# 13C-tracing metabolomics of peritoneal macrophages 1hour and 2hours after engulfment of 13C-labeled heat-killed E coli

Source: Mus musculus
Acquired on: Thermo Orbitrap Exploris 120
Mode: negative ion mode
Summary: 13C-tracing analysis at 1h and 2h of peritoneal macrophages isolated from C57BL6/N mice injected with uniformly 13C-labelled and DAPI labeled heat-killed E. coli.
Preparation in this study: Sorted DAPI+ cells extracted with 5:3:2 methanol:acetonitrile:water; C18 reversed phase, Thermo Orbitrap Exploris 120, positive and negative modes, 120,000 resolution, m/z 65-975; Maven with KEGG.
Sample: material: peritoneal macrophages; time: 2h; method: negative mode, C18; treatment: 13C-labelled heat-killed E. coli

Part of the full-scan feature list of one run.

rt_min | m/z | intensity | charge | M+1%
3.59 | 523.350 | 3.8e5 | 1 | 22
3.59 | 329.270 | 3.1e5 | - | -
3.59 | 68.174 | 2.8e5 | - | -
3.59 | 817.624 | 1.6e5 | - | -
3.59 | 616.559 | 1.2e5 | - | -
3.59 | 925.844 | 1.2e5 | - | -
3.59 | 457.275 | 1.1e5 | - | -
3.59 | 712.487 | 9.2e4 | - | -
3.59 | 831.568 | 8.4e4 | - | -
3.59 | 804.472 | 8.1e4 | - | -
3.59 | 702.541 | 7.4e4 | - | -
3.59 | 369.268 | 4.1e5 | - | -
3.59 | 160.937 | 1.9e5 | - | -
3.59 | 575.248 | 1.4e5 | - | -
3.59 | 670.300 | 1.3e5 | - | -
3.59 | 481.115 | 1.2e5 | - | -
3.59 | 753.547 | 1.1e5 | - | -
3.59 | 337.018 | 9.7e4 | - | -
3.59 | 615.371 | 8.5e4 | - | -
3.59 | 351.252 | 7.8e4 | - | -
3.59 | 263.950 | 6.8e4 | - | -
3.59 | 589.469 | 3.8e5 | - | -
3.59 | 365.253 | 3.8e5 | - | -
3.59 | 537.394 | 2.9e5 | - | -
3.59 | 509.342 | 2.3e5 | - | -
3.59 | 447.236 | 2.1e5 | - | -
3.59 | 91.317 | 2.0e5 | - | -
3.59 | 691.537 | 1.8e5 | - | -
3.59 | 402.164 | 1.7e5 | - | -
3.59 | 383.190 | 1.6e5 | - | -
3.59 | 185.075 | 1.3e5 | - | -
3.59 | 383.257 | 1.2e5 | - | -
3.59 | 160.943 | 1.1e5 | - | -
3.59 | 631.365 | 1.1e5 | - | -
3.59 | 251.096 | 1.0e5 | - | -
3.59 | 277.057 | 8.0e4 | - | -
3.60 | 279.047 | 4.9e5 | - | -
3.60 | 365.249 | 4.5e5 | - | -
3.60 | 367.246 | 2.5e5 | - | -
3.60 | 589.518 | 1.7e5 | - | -
3.60 | 445.256 | 1.3e5 | - | -
3.60 | 611.329 | 9.3e4 | - | -
3.60 | 415.211 | 7.6e4 | - | -
3.60 | 114.949 | 2.5e5 | - | -
3.60 | 444.262 | 1.3e5 | - | -
3.60 | 381.240 | 1.3e5 | - | -
3.60 | 587.323 | 9.2e4 | - | -
3.60 | 612.386 | 7.6e4 | - | -
3.61 | 112.999 | 1.2e5 | - | -
3.61 | 821.567 | 1.1e5 | - | -
3.61 | 791.403 | 9.2e4 | - | -
3.61 | 218.852 | 8.2e4 | - | -
3.61 | 823.582 | 2.4e5 | - | -
3.61 | 847.564 | 1.0e5 | - | -
3.61 | 845.631 | 9.7e4 | - | -
3.61 | 114.020 | 9.1e4 | - | -
3.61 | 307.194 | 7.5e4 | - | -
3.62 | 842.547 | 1.2e5 | - | -
3.62 | 725.497 | 8.2e4 | - | -
3.62 | 823.645 | 2.7e5 | - | -
3.62 | 817.535 | 1.8e5 | - | -
3.62 | 781.572 | 1.3e5 | 1 | 61
3.62 | 310.284 | 9.5e4 | - | -
3.62 | 570.466 | 9.4e4 | - | -
3.62 | 378.293 | 8.6e4 | - | -
3.63 | 536.406 | 1.1e5 | - | -
3.63 | 595.371 | 1.0e5 | - | -
3.63 | 526.204 | 8.0e4 | - | -
3.63 | 870.578 | 9.4e4 | - | -
3.63 | 110.976 | 8.8e4 | - | -
3.64 | 734.534 | 4.6e5 | 1 | 52
3.64 | 309.280 | 3.6e5 | - | -
3.64 | 757.524 | 3.6e5 | - | -
3.64 | 816.532 | 3.3e5 | - | -
3.64 | 112.015 | 1.3e5 | - | -
3.64 | 740.538 | 8.4e4 | - | -
3.64 | 118.933 | 5.5e5 | - | -
3.64 | 794.547 | 4.3e5 | - | -
3.64 | 217.854 | 3.4e5 | - | -
3.64 | 509.396 | 1.3e5 | - | -
3.64 | 121.016 | 1.0e5 | - | -
3.64 | 166.994 | 1.0e5 | - | -
3.64 | 650.305 | 8.1e4 | - | -
3.64 | 794.527 | 7.6e4 | - | -
3.64 | 421.156 | 7.5e4 | - | -
3.64 | 369.268 | 3.9e5 | - | -
3.64 | 656.459 | 2.9e5 | - | -
3.64 | 525.201 | 2.2e5 | - | -
3.64 | 850.647 | 1.6e5 | - | -
3.64 | 127.341 | 1.4e5 | - | -
3.64 | 71.014 | 1.1e5 | - | -
3.65 | 509.386 | 2.8e5 | - | -
3.65 | 773.634 | 2.2e5 | - | -
3.65 | 367.249 | 1.6e5 | - | -
3.65 | 705.580 | 1.4e5 | - | -
3.65 | 682.547 | 1.3e5 | - | -
3.65 | 423.145 | 1.0e5 | - | -
3.65 | 714.428 | 7.8e4 | - | -
3.65 | 526.378 | 1.5e5 | - | -
3.65 | 443.232 | 8.1e4 | - | -
